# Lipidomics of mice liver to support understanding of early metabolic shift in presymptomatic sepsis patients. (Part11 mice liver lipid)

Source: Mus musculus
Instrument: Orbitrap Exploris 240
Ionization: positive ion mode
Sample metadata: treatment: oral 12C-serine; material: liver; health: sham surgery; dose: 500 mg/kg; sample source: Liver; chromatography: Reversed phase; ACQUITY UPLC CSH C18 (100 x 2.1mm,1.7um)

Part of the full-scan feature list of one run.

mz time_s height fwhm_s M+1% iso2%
942.559 604 1.4e6 14 - -
970.556 604 1.2e6 14 65 -
1200.377 604 6.5e5 3 79 -
868.545 604 6.0e5 14 - -
1226.878 604 4.9e5 10 - -
842.083 604 4.3e5 10 - -
839.569 605 1.3e6 10 122 -
819.607 605 9.0e5 10 - -
855.574 605 6.2e5 11 - -
928.530 605 4.8e5 14 - -
1006.528 605 4.1e5 6 - -
412.778 606 1.5e6 12 - -
1198.374 606 1.4e6 6 158 -
748.587 606 9.9e5 10 - -
1232.364 606 8.8e5 6 122 -
866.542 606 8.4e5 14 - -
872.559 606 7.6e5 12 - -
854.576 606 5.6e5 13 - -
834.552 606 4.6e5 11 109 -
227.450 606 4.0e5 11 - -
203.086 606 1.5e6 10 - -
807.075 606 5.7e5 12 - -
1041.297 606 5.3e5 11 - -
1263.352 606 5.3e5 7 116 -
1266.354 606 5.3e5 7 129 -
1224.376 607 2.2e6 8 150 -
818.609 607 1.5e6 9 - -
1201.379 607 1.5e6 7 135 -
893.559 607 9.9e5 14 - -
841.580 607 7.9e5 6 - -
844.652 607 7.7e5 16 - -
906.548 607 7.4e5 12 77 47
1248.875 607 7.3e5 8 - -
1214.884 607 7.1e5 7 - -
848.558 607 6.4e5 13 - -
892.545 607 6.2e5 13 - -
794.606 607 4.9e5 10 - -
816.569 607 4.8e5 9 130 -
389.397 607 4.7e5 24 - -
1020.538 607 4.4e5 12 - -
1190.389 608 2.2e6 6 103 -
859.691 608 7.0e5 12 - -
1239.366 608 5.7e5 8 162 -
944.565 608 5.5e5 14 - -
860.522 608 5.2e5 9 - -
830.641 608 3.9e5 9 - -
798.596 608 1.8e6 10 53 -
1226.379 608 9.6e5 9 - -
413.279 608 9.0e5 9 - -
827.562 608 7.5e5 11 - -
860.697 608 6.4e5 8 - -
749.590 608 5.3e5 10 - -
786.724 609 2.6e6 10 48 -
877.574 609 1.3e6 13 - -
938.538 609 1.0e6 16 73 -
1248.369 609 8.2e5 6 108 -
1233.868 609 8.1e5 9 - -
873.560 609 7.7e5 10 76 -
871.559 610 1.6e6 14 - -
845.653 610 4.4e5 15 - -
477.756 610 3.8e5 18 - -
943.563 610 9.1e5 14 - -
1042.295 610 4.4e5 10 - -
856.079 610 3.5e5 6 77 -
1015.268 611 6.0e5 10 - -
1040.303 611 5.7e5 8 - -
945.573 611 5.4e5 7 - -
1028.285 611 5.1e5 5 - -
1026.281 611 4.7e5 5 - -
1006.528 611 4.3e5 5 - -
1006.166 611 3.9e5 6 90 91
283.175 611 2.5e5 6 - -
1012.267 612 1.2e6 11 83 70
1399.073 612 4.9e5 5 79 -
850.573 612 4.7e5 7 - -
821.585 612 3.6e5 6 122 -
869.542 612 3.4e5 3 - -
304.300 612 2.5e5 14 - -
222.112 612 2.2e5 14 - -
440.358 612 1.9e5 13 - -
878.579 612 3.4e5 5 - -
570.457 613 2.3e5 8 - -
744.451 613 1.9e5 3 - -
658.540 613 2.4e6 11 48 14
834.598 613 2.0e6 15 44 -
815.624 613 8.3e5 14 - -
610.533 615 4.4e5 8 - -
663.496 615 1.7e6 12 54 15
679.470 615 1.5e6 10 - -
728.231 615 2.5e5 9 70 46
636.557 616 1.3e6 7 47 9
686.572 616 9.9e5 8 47 -
1072.233 616 9.3e5 8 87 88
650.572 616 4.1e5 9 44 -
1101.266 617 1.0e6 10 91 56
700.587 617 3.0e5 8 62 -
288.922 617 2.7e5 12 - -
1100.267 617 8.6e5 10 - -
1086.248 617 2.5e5 7 90 89
282.905 618 2.8e5 15 - -
350.893 618 2.6e5 10 - -
214.918 619 2.6e5 15 - -
804.284 619 4.5e5 10 - -
242.121 621 2.2e5 13 - -
274.274 621 2.1e5 15 - -
805.284 622 2.8e5 8 - -
802.284 623 8.3e5 10 76 -
857.147 623 8.0e5 13 - -
1105.170 623 6.5e5 11 108 75
839.172 623 3.8e5 9 - -
855.149 623 1.2e6 10 - -
1104.170 623 5.8e5 10 - -
1161.232 623 5.5e5 7 71 48
982.311 623 5.0e5 6 80 67
893.281 623 4.1e5 6 - -
841.173 623 3.8e5 7 - -
942.477 623 3.8e5 6 - -
653.454 623 3.3e5 5 - -
926.252 624 8.2e5 14 - -
840.173 624 3.8e5 6 - -
746.559 624 2.3e5 7 - -
876.266 625 2.5e6 10 77 74
890.281 625 1.1e6 6 79 66
631.457 625 5.0e5 14 - -
822.191 625 4.1e5 4 - -
762.235 625 3.9e5 12 58 -
856.150 625 9.7e5 10 - -
689.512 625 7.0e5 5 68 -
705.486 625 6.5e5 10 - -
833.586 625 3.5e5 6 - -
508.582 625 3.2e5 4 - -
1108.168 625 3.1e5 7 - -
772.565 626 1.5e6 9 - -
718.574 626 1.4e6 10 50 -
927.249 626 7.1e5 12 81 -
685.559 626 6.9e5 8 - -
760.236 626 6.3e5 19 - -
858.148 626 5.2e5 7 63 -
745.622 626 5.0e5 9 - -
482.405 626 3.9e5 17 - -
861.237 627 1.4e6 6 - -
787.529 627 1.4e6 10 - -
860.236 627 1.3e6 7 - -
874.487 627 1.2e6 16 53 -
782.567 627 1.0e6 14 61 -
1182.292 627 8.0e5 7 96 -
1024.303 627 4.8e5 10 - -
848.235 627 3.6e5 6 - -
1013.305 627 8.1e5 9 95 -
356.070 627 4.8e5 9 - -
615.488 627 4.4e5 12 - -
734.570 627 3.5e5 11 - -
403.754 627 3.3e5 8 - -
828.492 627 2.8e5 6 - -
841.644 628 2.0e6 12 50 -
684.556 628 1.2e6 7 - -
1000.397 628 1.2e6 10 - -
355.070 628 1.1e6 10 - -
813.521 628 8.2e5 16 - -
936.460 628 6.0e5 15 - -
249.569 628 3.8e5 10 - -
983.262 628 3.7e5 5 - -
746.625 628 3.5e5 5 - -
788.029 628 1.3e6 10 68 -
268.978 628 8.6e5 10 - -
832.582 628 6.2e5 12 - -
371.101 628 6.1e5 10 - -
1007.286 628 5.9e5 8 - -
225.043 628 5.4e5 12 - -
308.026 628 5.2e5 12 - -
429.089 628 4.9e5 8 - -
771.634 628 4.6e5 10 - -
721.507 628 3.6e5 10 - -
249.819 628 3.4e5 9 - -
744.553 629 2.2e6 14 48 28
1020.219 629 2.0e6 11 90 77
999.153 629 2.0e6 10 95 -
203.086 629 1.9e6 10 - -
999.180 629 1.7e6 10 87 -
963.249 629 1.5e6 10 97 100
359.028 629 1.5e6 9 - -
299.062 629 1.2e6 11 - -
630.458 629 1.2e6 23 - -
627.534 629 1.0e6 10 - -
1060.347 629 9.8e5 9 - -
999.114 629 7.9e5 10 - -
628.538 629 7.5e5 5 - -
770.512 629 5.1e5 10 - -
1431.004 629 4.8e5 8 - -
249.826 629 4.7e5 10 - -
748.544 629 4.6e5 3 - -
842.475 629 4.2e5 10 - -
870.600 629 3.9e5 7 - -
236.168 629 3.7e5 14 - -
1015.306 629 3.5e5 8 - -
300.061 629 3.4e5 9 - -
999.426 630 2.3e6 10 80 -
739.552 630 1.6e6 10 - -
999.399 630 1.4e6 10 - -
852.507 630 1.4e6 15 59 -
758.571 630 1.3e6 10 - -
1171.300 630 9.4e5 10 98 -
850.623 630 8.4e5 12 - -
285.010 630 6.8e5 11 - -
1193.279 630 6.5e5 8 76 -
249.576 630 5.1e5 10 - -
227.449 630 4.4e5 10 - -
250.075 630 4.3e5 9 - -
250.325 630 3.7e5 8 - -
415.037 630 3.3e5 5 - -
1006.289 630 2.2e6 10 - -
750.559 630 2.1e6 8 50 -
1019.217 630 1.9e6 13 - -
1025.300 630 1.0e6 13 - -
966.253 630 1.0e6 8 42 -
1039.314 630 9.7e5 16 - -
1032.315 630 9.4e5 10 - -
1045.331 630 7.1e5 10 - -
445.120 630 4.1e5 13 - -
331.248 630 3.3e5 6 - -
1059.349 631 2.2e6 10 - -
812.518 631 1.4e6 16 - -
1342.929 631 1.0e6 6 82 46
1012.306 631 5.2e5 12 - -
250.068 631 3.4e5 10 - -
848.508 632 4.6e5 6 - -
740.557 632 4.5e5 6 - -
360.028 632 4.0e5 5 - -
528.411 632 2.5e5 7 - -
706.496 632 2.3e6 11 57 -
748.585 632 1.3e6 8 57 -
224.128 632 1.2e6 324 - -
796.621 632 1.0e6 11 52 -
1048.201 632 4.7e5 12 - -
1102.265 632 4.1e5 8 - -
1033.315 632 3.5e5 4 - -
1398.989 633 1.5e6 7 83 40
703.413 633 5.9e5 8 - -
361.025 633 2.7e5 4 - -
1100.267 633 2.4e5 11 - -
880.505 633 2.4e5 6 - -
371.240 634 7.4e5 19 - -
942.477 634 2.9e5 8 - -
766.539 634 2.9e5 5 - -
694.496 634 6.7e5 12 54 -
687.442 635 7.5e5 13 - -
820.622 635 6.1e5 15 - -
816.550 636 4.4e5 9 - -
537.535 636 3.8e5 9 42 -
283.175 636 2.1e5 2 - -
610.625 637 3.2e5 9 - -
540.451 637 2.9e5 13 57 -
1101.265 638 2.5e5 9 - -
242.121 638 2.2e5 155 - -
540.535 642 4.8e5 9 38 -
1041.306 642 4.0e5 7 85 -
790.611 642 5.0e5 21 52 -
1012.262 642 4.8e5 11 97 95
214.918 642 2.9e5 153 - -
824.616 646 1.3e6 16 53 15
862.631 648 2.9e5 17 60 -
608.525 652 5.3e5 11 43 12
864.249 652 4.8e5 10 - -
822.637 652 3.6e5 13 55 -
817.194 652 2.3e5 10 84 -
862.252 652 7.0e5 11 - -
675.567 652 2.2e5 10 - -
676.588 653 2.0e6 10 48 12
613.481 653 5.9e5 9 - -
690.603 653 4.3e5 10 47 -
812.537 653 3.3e5 12 - -
661.554 653 3.0e5 8 - -
720.590 654 1.7e6 12 48 14
1256.003 654 7.8e5 7 99 43
863.252 654 6.4e5 10 - -
629.454 654 4.6e5 10 41 19
617.514 654 4.5e5 9 43 -
865.250 654 2.7e5 10 57 -
817.644 654 2.3e5 10 - -
648.556 654 1.9e5 7 45 -
850.572 654 5.1e5 9 58 22
896.570 654 3.8e5 14 59 20
850.489 654 3.2e5 12 46 -
782.503 654 2.6e5 10 47 -
876.266 654 2.5e5 7 67 61
855.150 654 1.9e5 9 - -
828.506 655 3.9e5 11 53 18
964.555 655 2.2e5 13 51 -
804.492 655 2.1e5 19 - -
766.536 656 1.5e6 11 45 -
794.607 656 7.2e5 11 56 -
203.086 656 2.6e5 9 - -
858.597 656 2.2e5 9 51 -
1106.169 656 2.0e5 13 58 58
371.240 656 5.8e5 14 22 -
425.785 656 2.1e5 11 53 -
788.518 657 3.5e5 13 - -
902.588 657 2.3e5 9 58 -
752.559 660 9.9e5 12 60 15
771.572 660 5.3e5 14 - -
838.629 660 1.2e6 18 46 16
776.559 660 9.4e5 11 51 -
1075.233 664 2.5e5 26 - -
746.606 665 2.0e6 18 49 12
670.188 665 1.2e6 10 59 46
774.253 665 4.8e5 11 74 52
1072.234 667 5.1e5 26 97 85
968.206 668 5.4e5 10 94 89
1100.266 670 5.0e5 24 106 -
1044.204 670 1.8e6 27 96 89
1102.266 670 5.5e5 22 62 39
806.569 672 3.8e5 14 59 -
800.617 674 1.4e6 18 51 -
778.576 679 2.5e5 18 55 -
817.193 683 3.8e5 11 79 -
862.251 683 1.5e6 11 84 71
855.149 683 7.8e5 10 81 78
876.267 683 3.1e5 10 78 65
712.289 685 7.8e5 10 68 45
282.905 685 3.7e5 151 - -
819.192 685 2.5e5 10 - -
350.892 686 3.2e5 152 - -
796.622 691 6.5e5 15 - -
1058.257 692 2.0e5 13 90 100
797.625 693 3.2e5 14 32 -
984.237 694 6.1e5 12 93 85
686.572 695 2.2e6 9 47 14
782.569 695 9.9e5 15 50 20
700.588 695 6.6e5 10 49 -
999.636 695 3.5e5 12 61 49
714.603 695 2.1e5 10 - -
665.507 697 5.5e5 17 - -
766.611 697 2.3e5 15 - -
774.253 697 4.3e5 19 74 60
660.553 699 8.8e5 16 - -
1100.266 700 3.7e5 19 103 -
661.559 701 3.8e5 11 28 -
663.454 701 8.4e5 14 - -
666.515 702 2.3e5 11 29 -
794.569 703 5.6e5 13 - -
795.573 705 3.0e5 12 - -
792.551 705 2.3e5 12 50 -
1072.234 705 3.4e5 19 103 82
770.569 706 2.3e6 12 48 14
1044.204 706 1.4e6 17 94 92
726.604 707 2.4e5 14 - -
689.512 708 1.3e6 15 45 12
705.486 709 9.5e5 15 48 20
684.557 709 1.8e6 15 49 -
712.588 710 6.0e5 13 56 -
838.632 715 1.4e6 14 56 16
752.559 715 1.1e6 13 47 14
788.269 718 3.2e5 11 - -
789.270 720 2.4e5 11 80 52
773.625 721 2.0e5 18 30 -
862.632 722 1.5e6 14 55 20
759.638 722 8.9e5 14 48 14
785.653 722 1.6e6 14 50 14
778.576 722 2.1e5 13 - -
772.621 723 4.1e5 16 - -
1014.267 723 9.5e5 13 - -
782.569 724 1.1e6 13 54 -
1041.299 724 3.8e5 13 - -
1006.167 724 3.5e5 12 101 -
1040.298 724 3.4e5 14 - -
1043.299 725 2.2e5 12 - -
1012.268 725 1.2e6 11 88 -
301.216 725 2.7e5 11 - -
1015.267 726 6.0e5 12 65 24
1005.166 726 4.0e5 12 - -
1026.281 726 3.2e5 11 92 92
1042.298 727 3.6e5 14 - -
784.579 727 2.7e5 16 32 -
1008.165 727 2.1e5 12 75 -
908.238 728 9.9e5 12 85 75
1047.202 731 8.8e5 13 64 23
1100.266 731 5.2e5 13 99 95
1072.234 731 2.8e5 15 104 -
1075.233 731 1.9e5 13 49 -
1044.204 732 1.5e6 13 91 89
1074.233 733 2.9e5 13 - -
610.221 735 7.0e5 13 59 41
1134.254 735 3.4e5 12 - -
740.265 735 4.3e5 11 58 53
1135.254 737 3.6e5 12 96 -
834.258 741 2.6e5 16 84 76
589.480 747 5.3e5 12 46 -
584.525 747 3.7e5 12 38 -
838.632 747 4.8e5 13 - -
605.454 748 3.6e5 10 47 -
939.286 749 2.6e5 9 - -
938.284 749 2.5e5 11 - -
668.263 749 7.2e5 10 65 44
540.450 749 2.3e5 24 44 -
811.668 750 2.0e6 13 - -
933.324 750 3.4e5 11 - -
676.588 751 7.3e5 11 - -
934.338 751 4.8e5 10 61 59
1072.234 751 2.4e5 14 - -
893.414 751 1.9e5 10 - -
